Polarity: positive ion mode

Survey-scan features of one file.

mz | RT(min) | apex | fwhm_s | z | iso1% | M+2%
1774.304 | 3.80 | 3.7e1 | 3 | - | - | -
129.130 | 3.80 | 2.0e1 | 3 | - | - | -
309.181 | 3.80 | 2.0e1 | 4 | - | - | -
681.027 | 3.81 | 5.4e1 | 3 | 1 | 36 | -
338.532 | 3.81 | 4.9e1 | 6 | - | - | -
727.145 | 3.82 | 6.0e1 | 4 | - | - | -
318.021 | 3.82 | 2.2e1 | 4 | - | - | -
583.296 | 3.84 | 3.1e1 | 4 | - | - | -
410.170 | 3.84 | 1.6e1 | 6 | - | - | -
128.954 | 3.86 | 2.7e1 | 7 | - | - | -
605.072 | 3.86 | 1.9e1 | 5 | - | - | -
620.060 | 3.86 | 1.6e1 | 5 | - | - | -
341.124 | 3.86 | 1.8e1 | 5 | - | - | -
207.138 | 3.87 | 3.5e1 | 3 | - | - | -
1129.217 | 3.88 | 6.6e1 | 3 | - | - | -
850.085 | 3.89 | 2.9e1 | 2 | - | - | -
112.018 | 3.89 | 1.5e1 | 6 | - | - | -
169.049 | 3.90 | 4.2e1 | 3 | - | - | -
177.054 | 3.90 | 2.7e1 | 4 | - | - | -
328.206 | 3.90 | 2.3e1 | 4 | - | - | -
158.001 | 3.90 | 1.6e1 | 3 | - | - | -
102.021 | 3.90 | 1.4e1 | 4 | - | - | -
551.104 | 3.91 | 7.5e1 | 3 | - | - | -
209.150 | 3.92 | 8.2e1 | 3 | - | - | -
478.159 | 3.92 | 6.2e1 | 5 | - | - | -
1243.176 | 3.92 | 4.6e1 | 3 | - | - | -
627.107 | 3.93 | 6.4e1 | 3 | - | - | -
263.133 | 3.93 | 2.2e1 | 3 | - | - | -
625.099 | 3.94 | 3.1e1 | 3 | - | - | -
179.068 | 3.96 | 5.4e1 | 2 | - | - | -
325.122 | 3.97 | 7.5e1 | 4 | - | - | -
365.122 | 3.97 | 2.1e1 | 3 | - | - | -
291.163 | 3.98 | 6.4e1 | 3 | - | - | -
535.114 | 3.98 | 2.9e1 | 4 | - | - | -
449.089 | 3.98 | 2.8e1 | 3 | - | - | -
111.024 | 3.98 | 2.5e1 | 7 | - | - | -
128.954 | 4.00 | 3.6e1 | 4 | - | - | -
114.978 | 4.00 | 1.4e1 | 4 | - | - | -
207.137 | 4.01 | 3.1e1 | 3 | - | - | -
632.594 | 4.01 | 2.0e1 | 3 | - | - | -
227.156 | 4.02 | 2.7e1 | 3 | - | - | -
360.194 | 4.02 | 2.4e1 | 3 | - | - | -
609.125 | 4.03 | 3.2e1 | 4 | - | - | -
435.255 | 4.03 | 1.8e1 | 3 | - | - | -
577.099 | 4.03 | 1.5e1 | 5 | - | - | -
618.031 | 4.04 | 7.7e1 | 3 | - | - | -
589.080 | 4.04 | 3.2e1 | 4 | - | - | -
584.080 | 4.04 | 1.9e1 | 4 | - | - | -
1151.191 | 4.05 | 6.7e1 | 4 | - | - | -
664.032 | 4.05 | 5.8e1 | 4 | - | - | -
570.581 | 4.05 | 3.1e1 | 3 | - | - | -
1731.216 | 4.05 | 1.4e1 | 3 | - | - | -
1746.199 | 4.06 | 8.1e1 | 4 | 1 | 132 | 95
1716.283 | 4.06 | 2.1e1 | 2 | - | - | -
499.087 | 4.06 | 1.7e1 | 6 | - | - | -
619.035 | 4.07 | 6.3e1 | 5 | - | - | -
569.925 | 4.07 | 5.3e1 | 3 | - | - | -
591.576 | 4.07 | 4.5e1 | 5 | - | - | -
592.568 | 4.07 | 4.4e1 | 5 | - | - | -
1152.188 | 4.08 | 4.8e1 | 3 | - | - | -
304.150 | 4.08 | 4.0e1 | 3 | - | - | -
330.531 | 4.08 | 3.3e1 | 4 | - | - | -
727.151 | 4.09 | 5.8e1 | 4 | - | - | -
767.091 | 4.09 | 1.7e1 | 3 | - | - | -
197.116 | 4.11 | 2.5e1 | 3 | - | - | -
431.079 | 4.12 | 8.0e1 | 3 | - | - | -
448.076 | 4.13 | 8.3e1 | 3 | - | - | -
492.080 | 4.14 | 5.4e1 | 3 | - | - | -
177.052 | 4.14 | 2.2e1 | 4 | - | - | -
310.028 | 4.14 | 2.4e1 | 4 | - | - | -
1151.190 | 4.15 | 4.7e1 | 3 | 1 | 71 | -
603.064 | 4.15 | 4.3e1 | 4 | - | - | -
569.448 | 4.15 | 3.3e1 | 4 | - | - | -
664.033 | 4.16 | 4.1e1 | 4 | - | - | -
1169.119 | 4.16 | 2.8e1 | 3 | - | - | -
334.061 | 4.16 | 2.7e1 | 3 | - | - | -
1680.272 | 4.17 | 3.0e1 | 2 | - | - | -
700.330 | 4.19 | 3.2e1 | 4 | - | - | -
635.063 | 4.19 | 1.8e1 | 5 | - | - | -
607.077 | 4.20 | 3.0e1 | 3 | - | - | -
102.018 | 4.20 | 1.7e1 | 8 | - | - | -
577.114 | 4.21 | 5.7e1 | 3 | - | - | -
757.160 | 4.21 | 5.7e1 | 8 | - | - | -
627.111 | 4.23 | 2.0e1 | 4 | - | - | -
158.961 | 4.24 | 6.2e1 | 5 | - | - | -
158.003 | 4.24 | 2.7e1 | 2 | - | - | -
128.954 | 4.25 | 2.8e1 | 10 | - | - | -
129.132 | 4.25 | 3.0e1 | 6 | - | - | -
369.097 | 4.25 | 2.9e1 | 3 | - | - | -
111.119 | 4.25 | 2.7e1 | 2 | - | - | -
339.057 | 4.26 | 3.9e1 | 5 | - | - | -
341.120 | 4.26 | 2.2e1 | 3 | - | - | -
435.099 | 4.28 | 4.6e1 | 4 | - | - | -
533.127 | 4.28 | 3.2e1 | 5 | - | - | -
1240.127 | 4.29 | 1.7e1 | 3 | 1 | 112 | -
633.076 | 4.30 | 5.2e1 | 5 | - | - | -
529.007 | 4.30 | 4.0e1 | 4 | - | - | -
690.038 | 4.30 | 1.3e1 | 4 | - | - | -
376.208 | 4.31 | 2.0e1 | 3 | - | - | -
111.022 | 4.32 | 2.5e1 | 7 | - | - | -
128.958 | 4.35 | 3.9e1 | 12 | - | - | -
737.096 | 4.35 | 7.4e1 | 4 | - | - | -
392.193 | 4.36 | 3.0e1 | 3 | - | - | -
383.131 | 4.38 | 5.3e1 | 3 | - | - | -
614.235 | 4.38 | 4.2e1 | 4 | - | - | -
591.165 | 4.39 | 6.9e1 | 2 | - | - | -
427.006 | 4.39 | 5.4e1 | 3 | - | - | -
578.109 | 4.39 | 3.9e1 | 2 | - | - | -
555.178 | 4.39 | 3.7e1 | 3 | - | - | -
1874.340 | 4.41 | 8.3e1 | 2 | - | - | -
625.724 | 4.41 | 8.3e1 | 3 | - | - | -
1250.227 | 4.41 | 6.5e1 | 2 | - | - | -
1271.223 | 4.41 | 6.4e1 | 3 | - | - | -
1928.220 | 4.41 | 4.0e1 | 2 | - | - | -
624.110 | 4.42 | 8.0e1 | 3 | - | - | -
790.145 | 4.42 | 4.8e1 | 3 | - | - | -
1160.217 | 4.43 | 5.9e1 | 2 | - | - | -
650.093 | 4.43 | 1.6e1 | 3 | - | - | -
302.204 | 4.43 | 1.4e1 | 4 | - | - | -
1212.110 | 4.44 | 7.4e1 | 3 | - | - | -
635.020 | 4.45 | 7.1e1 | 3 | - | - | -
611.141 | 4.46 | 7.1e1 | 2 | - | - | -
155.038 | 4.46 | 1.8e1 | 7 | - | - | -
804.026 | 4.46 | 2.6e1 | 4 | - | - | -
804.373 | 4.47 | 3.9e1 | 4 | - | - | -
346.223 | 4.47 | 3.8e1 | 4 | - | - | -
209.076 | 4.47 | 1.3e1 | 3 | - | - | -
577.123 | 4.48 | 5.4e1 | 5 | - | - | -
141.963 | 4.49 | 3.6e1 | 19 | - | - | -
771.147 | 4.50 | 4.3e1 | 3 | - | - | -
514.872 | 4.51 | 5.2e1 | 2 | - | - | -
483.205 | 4.51 | 4.7e1 | 4 | - | - | -
801.164 | 4.51 | 4.6e1 | 2 | - | - | -
135.121 | 4.51 | 2.6e1 | 3 | - | - | -
355.146 | 4.51 | 2.3e1 | 4 | - | - | -
515.528 | 4.52 | 2.3e1 | 3 | - | - | -
682.089 | 4.52 | 7.5e1 | 4 | - | - | -
231.083 | 4.53 | 8.0e1 | 4 | - | - | -
668.085 | 4.53 | 1.5e1 | 4 | - | - | -
158.004 | 4.54 | 2.5e1 | 4 | - | - | -
111.025 | 4.57 | 2.6e1 | 6 | - | - | -
128.955 | 4.58 | 4.1e1 | 6 | - | - | -
110.022 | 4.58 | 1.7e1 | 14 | - | - | -
141.959 | 4.59 | 2.9e1 | 7 | - | - | -
143.121 | 4.59 | 2.2e1 | 4 | - | - | -
157.133 | 4.59 | 2.0e1 | 2 | - | - | -
111.990 | 4.59 | 1.6e1 | 5 | - | - | -
591.124 | 4.61 | 3.9e1 | 4 | - | - | -
186.953 | 4.61 | 2.6e1 | 5 | - | - | -
342.201 | 4.63 | 7.8e1 | 3 | - | - | -
363.123 | 4.63 | 6.1e1 | 4 | - | - | -
356.215 | 4.63 | 6.0e1 | 3 | - | - | -
107.073 | 4.63 | 2.4e1 | 3 | - | - | -
763.052 | 4.64 | 6.0e1 | 3 | - | - | -
538.186 | 4.64 | 5.9e1 | 4 | - | - | -
359.102 | 4.64 | 4.5e1 | 3 | - | - | -
684.103 | 4.64 | 2.7e1 | 2 | - | - | -
371.123 | 4.64 | 2.1e1 | 2 | - | - | -
554.188 | 4.64 | 2.1e1 | 3 | - | - | -
653.111 | 4.64 | 1.5e1 | 6 | - | - | -
1390.115 | 4.65 | 3.0e1 | 3 | - | - | -
578.134 | 4.66 | 3.4e1 | 6 | - | - | -
757.140 | 4.67 | 5.7e1 | 4 | - | - | -
787.149 | 4.67 | 3.8e1 | 2 | - | - | -
102.019 | 4.68 | 1.7e1 | 19 | - | - | -
327.073 | 4.69 | 8.2e1 | 4 | - | - | -
1393.175 | 4.69 | 6.1e1 | 2 | - | - | -
917.143 | 4.69 | 5.7e1 | 3 | - | - | -
500.006 | 4.69 | 4.4e1 | 4 | - | - | -
344.237 | 4.69 | 4.3e1 | 4 | - | - | -
501.020 | 4.70 | 5.4e1 | 2 | - | - | -
381.078 | 4.70 | 5.3e1 | 3 | - | - | -
546.006 | 4.70 | 4.2e1 | 4 | - | - | -
541.032 | 4.70 | 2.8e1 | 3 | - | - | -
931.120 | 4.70 | 2.4e1 | 3 | - | - | -
736.339 | 4.72 | 2.1e1 | 4 | - | - | -
445.087 | 4.72 | 2.0e1 | 3 | - | - | -
111.024 | 4.73 | 3.1e1 | 27 | - | - | -
287.043 | 4.74 | 3.7e1 | 3 | - | - | -
832.174 | 4.74 | 2.6e1 | 3 | - | - | -
699.012 | 4.75 | 3.5e1 | 4 | - | - | -
128.956 | 4.76 | 4.9e1 | 10 | - | - | -
344.239 | 4.76 | 4.4e1 | 3 | - | - | -
141.963 | 4.76 | 3.3e1 | 5 | - | - | -
626.135 | 4.76 | 2.2e1 | 3 | - | - | -
111.988 | 4.77 | 2.1e1 | 6 | - | - | -
698.665 | 4.77 | 2.0e1 | 4 | - | - | -
596.132 | 4.78 | 4.8e1 | 11 | - | - | -
112.024 | 4.78 | 1.9e1 | 6 | - | - | -
130.970 | 4.79 | 5.4e1 | 30 | - | - | -
793.151 | 4.79 | 3.1e1 | 4 | - | - | -
186.955 | 4.80 | 3.5e1 | 7 | - | - | -
503.166 | 4.80 | 1.4e1 | 3 | - | - | -
578.111 | 4.81 | 3.7e1 | 4 | - | - | -
656.148 | 4.82 | 3.0e1 | 3 | - | - | -
671.125 | 4.83 | 1.5e1 | 3 | - | - | -
855.070 | 4.85 | 4.4e1 | 3 | - | - | -
515.069 | 4.85 | 3.9e1 | 3 | - | - | -
357.080 | 4.85 | 4.7e1 | 4 | 1 | 24 | -
547.035 | 4.86 | 1.4e1 | 5 | - | - | -
177.052 | 4.87 | 6.4e1 | 5 | - | - | -
1541.257 | 4.87 | 3.0e1 | 2 | - | - | -
824.058 | 4.88 | 6.9e1 | 3 | - | - | -
793.126 | 4.88 | 5.3e1 | 3 | - | - | -
772.476 | 4.88 | 4.7e1 | 2 | - | - | -
625.126 | 4.90 | 5.6e1 | 5 | - | - | -
946.218 | 4.90 | 2.9e1 | 3 | - | - | -
408.194 | 4.90 | 8.0e1 | 2 | - | - | -
625.140 | 4.91 | 4.0e1 | 6 | - | - | -
641.131 | 4.91 | 3.3e1 | 3 | - | - | -
663.275 | 4.91 | 2.7e1 | 4 | - | - | -
851.198 | 4.93 | 4.7e1 | 4 | - | - | -
684.129 | 4.93 | 1.7e1 | 3 | - | - | -
550.141 | 4.93 | 1.4e1 | 4 | - | - | -
207.061 | 4.94 | 5.2e1 | 4 | - | - | -
389.123 | 4.94 | 4.6e1 | 3 | - | - | -
384.166 | 4.94 | 4.2e1 | 2 | - | - | -
719.119 | 4.94 | 3.2e1 | 4 | - | - | -
366.189 | 4.94 | 2.7e1 | 3 | - | - | -
712.194 | 4.95 | 8.0e1 | 2 | - | - | -
717.146 | 4.95 | 7.1e1 | 3 | - | - | -
447.105 | 4.95 | 2.4e1 | 6 | - | - | -
624.247 | 4.95 | 1.7e1 | 5 | - | - | -
581.110 | 4.96 | 6.9e1 | 3 | - | - | -
514.125 | 4.96 | 3.7e1 | 3 | - | - | -
273.158 | 4.96 | 1.7e1 | 4 | - | - | -
158.005 | 4.97 | 2.9e1 | 4 | - | - | -
672.150 | 4.98 | 6.9e1 | 4 | - | - | -
355.099 | 4.98 | 6.6e1 | 4 | - | - | -
186.955 | 4.98 | 2.8e1 | 7 | - | - | -
673.142 | 4.98 | 2.2e1 | 4 | - | - | -
141.960 | 4.99 | 3.2e1 | 11 | - | - | -
700.132 | 5.00 | 5.3e1 | 3 | - | - | -
803.157 | 5.00 | 2.8e1 | 4 | - | - | -
487.179 | 5.00 | 2.7e1 | 4 | - | - | -
755.104 | 5.02 | 6.4e1 | 3 | 1 | 36 | -
547.089 | 5.02 | 2.4e1 | 4 | - | - | -
209.154 | 5.03 | 4.9e1 | 3 | - | - | -
364.203 | 5.03 | 4.3e1 | 3 | - | - | -
565.122 | 5.03 | 4.3e1 | 3 | - | - | -
570.275 | 5.03 | 4.1e1 | 3 | - | - | -
361.209 | 5.04 | 5.2e1 | 3 | - | - | -
102.020 | 5.04 | 1.6e1 | 9 | - | - | -
237.105 | 5.05 | 5.9e1 | 2 | - | - | -
331.074 | 5.05 | 5.9e1 | 4 | - | - | -
130.014 | 5.05 | 1.9e1 | 8 | - | - | -
801.177 | 5.07 | 1.4e1 | 4 | - | - | -
689.160 | 5.08 | 2.2e1 | 3 | - | - | -
559.108 | 5.09 | 2.7e1 | 4 | - | - | -
531.079 | 5.09 | 2.3e1 | 3 | - | - | -
112.023 | 5.09 | 1.9e1 | 4 | - | - | -
186.960 | 5.10 | 3.5e1 | 10 | - | - | -
348.070 | 5.10 | 2.7e1 | 4 | - | - | -
1071.236 | 5.10 | 1.9e1 | 4 | - | - | -
599.097 | 5.11 | 2.3e1 | 4 | - | - | -
624.127 | 5.12 | 1.4e1 | 3 | - | - | -
785.167 | 5.12 | 5.3e1 | 3 | - | - | -
141.963 | 5.12 | 3.3e1 | 7 | - | - | -
533.136 | 5.12 | 2.4e1 | 3 | - | - | -
804.150 | 5.12 | 1.6e1 | 2 | - | - | -
551.142 | 5.13 | 6.0e1 | 3 | - | - | -
358.256 | 5.13 | 4.6e1 | 3 | - | - | -
133.103 | 5.13 | 3.7e1 | 4 | - | - | -
553.215 | 5.13 | 1.4e1 | 3 | - | - | -
191.142 | 5.14 | 5.9e1 | 3 | - | - | -
802.165 | 5.14 | 4.0e1 | 3 | - | - | -
519.211 | 5.15 | 3.0e1 | 6 | - | - | -
393.181 | 5.16 | 5.3e1 | 4 | - | - | -
655.138 | 5.17 | 6.0e1 | 5 | - | - | -
336.166 | 5.17 | 2.9e1 | 4 | - | - | -
588.281 | 5.18 | 7.9e1 | 3 | - | - | -
102.019 | 5.18 | 2.2e1 | 6 | - | - | -
378.217 | 5.18 | 2.5e1 | 3 | - | - | -
656.154 | 5.18 | 1.8e1 | 3 | - | - | -
433.087 | 5.19 | 4.6e1 | 4 | - | - | -
110.022 | 5.19 | 1.6e1 | 10 | - | - | -
937.180 | 5.20 | 3.4e1 | 5 | - | - | -
111.989 | 5.20 | 1.8e1 | 10 | - | - | -
158.005 | 5.21 | 3.5e1 | 19 | - | - | -
177.054 | 5.21 | 2.2e1 | 7 | - | - | -
130.971 | 5.22 | 6.2e1 | 27 | - | - | -
509.117 | 5.22 | 3.2e1 | 4 | - | - | -
403.081 | 5.23 | 6.9e1 | 3 | - | - | -
353.067 | 5.23 | 4.6e1 | 3 | - | - | -
128.957 | 5.23 | 4.5e1 | 7 | - | - | -
130.011 | 5.25 | 1.9e1 | 5 | - | - | -
163.040 | 5.27 | 3.2e1 | 3 | - | - | -
579.129 | 5.27 | 3.0e1 | 3 | - | - | -
589.051 | 5.29 | 3.0e1 | 4 | - | - | -
592.019 | 5.29 | 6.6e1 | 3 | - | - | -
1530.168 | 5.29 | 5.6e1 | 3 | - | - | -
1009.137 | 5.29 | 5.0e1 | 3 | - | - | -
1017.182 | 5.29 | 2.8e1 | 3 | - | - | -
757.138 | 5.30 | 3.7e1 | 5 | - | - | -
541.091 | 5.30 | 1.4e1 | 3 | - | - | -
522.215 | 5.31 | 4.1e1 | 6 | - | - | -
829.113 | 5.32 | 2.8e1 | 3 | - | - | -
717.136 | 5.32 | 2.4e1 | 5 | - | - | -
713.142 | 5.34 | 2.2e1 | 3 | - | - | -
788.145 | 5.34 | 1.9e1 | 4 | - | - | -
137.099 | 5.34 | 3.9e1 | 2 | - | - | -
416.247 | 5.35 | 4.8e1 | 4 | - | - | -
653.121 | 5.35 | 4.1e1 | 3 | - | - | -
424.099 | 5.35 | 4.1e1 | 3 | - | - | -
177.052 | 5.35 | 3.8e1 | 4 | - | - | -
787.164 | 5.35 | 3.6e1 | 6 | - | - | -
195.136 | 5.36 | 7.2e1 | 2 | - | - | -
186.954 | 5.38 | 2.9e1 | 5 | - | - | -
815.135 | 5.40 | 3.7e1 | 6 | - | - | -
479.091 | 5.40 | 1.6e1 | 5 | - | - | -
130.973 | 5.40 | 5.2e1 | 3 | - | - | -
837.189 | 5.40 | 1.9e1 | 4 | - | - | -
816.181 | 5.41 | 1.6e1 | 7 | - | - | -
757.140 | 5.42 | 4.3e1 | 5 | 1 | 52 | -
775.146 | 5.44 | 7.6e1 | 3 | - | - | -
186.954 | 5.44 | 3.7e1 | 5 | - | - | -
130.013 | 5.45 | 1.5e1 | 8 | - | - | -
115.971 | 5.45 | 1.3e1 | 12 | - | - | -
114.977 | 5.45 | 1.3e1 | 3 | - | - | -
772.167 | 5.46 | 4.1e1 | 4 | - | - | -
169.978 | 5.46 | 1.8e1 | 8 | - | - | -
112.018 | 5.49 | 2.3e1 | 9 | - | - | -
626.143 | 5.49 | 1.4e1 | 4 | - | - | -
486.225 | 5.50 | 4.6e1 | 3 | - | - | -
110.021 | 5.50 | 1.3e1 | 3 | - | - | -
625.130 | 5.50 | 5.9e1 | 2 | - | - | -
158.005 | 5.51 | 3.3e1 | 6 | - | - | -
141.961 | 5.51 | 3.3e1 | 3 | - | - | -
479.091 | 5.51 | 2.7e1 | 3 | - | - | -
747.159 | 5.51 | 2.3e1 | 5 | - | - | -
102.019 | 5.51 | 1.6e1 | 3 | - | - | -
207.059 | 5.51 | 1.3e1 | 4 | - | - | -
746.146 | 5.52 | 7.8e1 | 4 | - | - | -
963.192 | 5.52 | 7.0e1 | 4 | - | - | -
777.085 | 5.52 | 1.5e1 | 3 | - | - | -
1251.257 | 5.53 | 7.5e1 | 3 | - | - | -
790.084 | 5.53 | 5.1e1 | 4 | - | - | -
177.053 | 5.53 | 4.9e1 | 4 | - | - | -
1495.302 | 5.53 | 4.9e1 | 3 | - | - | -
776.118 | 5.53 | 3.4e1 | 3 | - | - | -
766.619 | 5.53 | 2.8e1 | 2 | - | - | -
397.054 | 5.53 | 2.3e1 | 4 | - | - | -
115.967 | 5.53 | 1.5e1 | 13 | - | - | -
736.163 | 5.54 | 8.0e1 | 3 | - | - | -
491.086 | 5.54 | 4.7e1 | 3 | - | - | -
782.219 | 5.54 | 3.9e1 | 3 | - | - | -
317.236 | 5.57 | 8.1e1 | 4 | - | - | -
625.133 | 5.60 | 1.5e1 | 3 | - | - | -
186.958 | 5.61 | 2.9e1 | 6 | - | - | -
497.169 | 5.61 | 2.8e1 | 3 | - | - | -
112.022 | 5.62 | 2.1e1 | 11 | - | - | -
130.010 | 5.62 | 1.5e1 | 11 | - | - | -
653.120 | 5.66 | 5.5e1 | 3 | - | - | -
111.990 | 5.66 | 2.3e1 | 10 | - | - | -
429.093 | 5.67 | 4.1e1 | 3 | - | - | -
128.954 | 5.68 | 5.1e1 | 66 | - | - | -
115.971 | 5.68 | 1.5e1 | 12 | - | - | -
493.107 | 5.72 | 5.7e1 | 5 | - | - | -
671.137 | 5.72 | 3.4e1 | 5 | - | - | -
111.986 | 5.72 | 1.8e1 | 9 | - | - | -
773.192 | 5.73 | 4.5e1 | 3 | - | - | -
582.093 | 5.73 | 1.8e1 | 4 | - | - | -
141.965 | 5.74 | 3.8e1 | 5 | - | - | -
285.156 | 5.75 | 2.7e1 | 3 | - | - | -
158.004 | 5.76 | 3.7e1 | 10 | - | - | -
186.953 | 5.76 | 3.4e1 | 5 | - | - | -
666.172 | 5.78 | 3.0e1 | 3 | - | - | -
186.957 | 5.79 | 3.4e1 | 8 | - | - | -
659.110 | 5.80 | 4.6e1 | 3 | - | - | -
141.961 | 5.81 | 3.9e1 | 9 | - | - | -
805.148 | 5.82 | 5.7e1 | 3 | - | - | -
130.013 | 5.83 | 1.7e1 | 4 | - | - | -
100.511 | 5.84 | 1.3e1 | 5 | - | - | -
110.022 | 5.85 | 1.7e1 | 19 | - | - | -
113.969 | 5.86 | 6.4e1 | 67 | - | - | -
1293.984 | 5.87 | 2.0e1 | 5 | - | - | -
169.978 | 5.87 | 1.4e1 | 6 | - | - | -
186.952 | 5.88 | 2.1e1 | 4 | - | - | -
112.020 | 5.88 | 1.9e1 | 18 | - | - | -
121.031 | 5.89 | 7.2e1 | 3 | - | - | -
401.111 | 5.89 | 3.6e1 | 4 | - | - | -
232.974 | 5.91 | 1.9e1 | 5 | - | - | -
771.156 | 5.92 | 2.5e1 | 3 | - | - | -
833.174 | 5.92 | 2.0e1 | 2 | - | - | -
115.968 | 5.92 | 1.4e1 | 9 | - | - | -
527.122 | 5.93 | 3.6e1 | 3 | - | - | -
689.156 | 5.94 | 3.3e1 | 5 | - | - | -
130.012 | 5.94 | 2.0e1 | 10 | - | - | -
1705.324 | 5.94 | 2.0e1 | 5 | - | - | -
130.018 | 5.94 | 1.4e1 | 7 | - | - | -
169.974 | 5.96 | 1.8e1 | 5 | - | - | -
158.004 | 5.97 | 3.7e1 | 5 | - | - | -
493.106 | 5.98 | 1.6e1 | 4 | - | - | -
100.511 | 5.98 | 1.4e1 | 9 | - | - | -
685.136 | 5.99 | 2.4e1 | 3 | - | - | -
110.022 | 6.03 | 1.9e1 | 15 | - | - | -
861.307 | 6.05 | 3.0e1 | 3 | - | - | -
579.088 | 6.05 | 2.1e1 | 6 | - | - | -
115.971 | 6.05 | 1.7e1 | 6 | - | - | -
481.288 | 6.05 | 7.7e1 | 4 | - | - | -
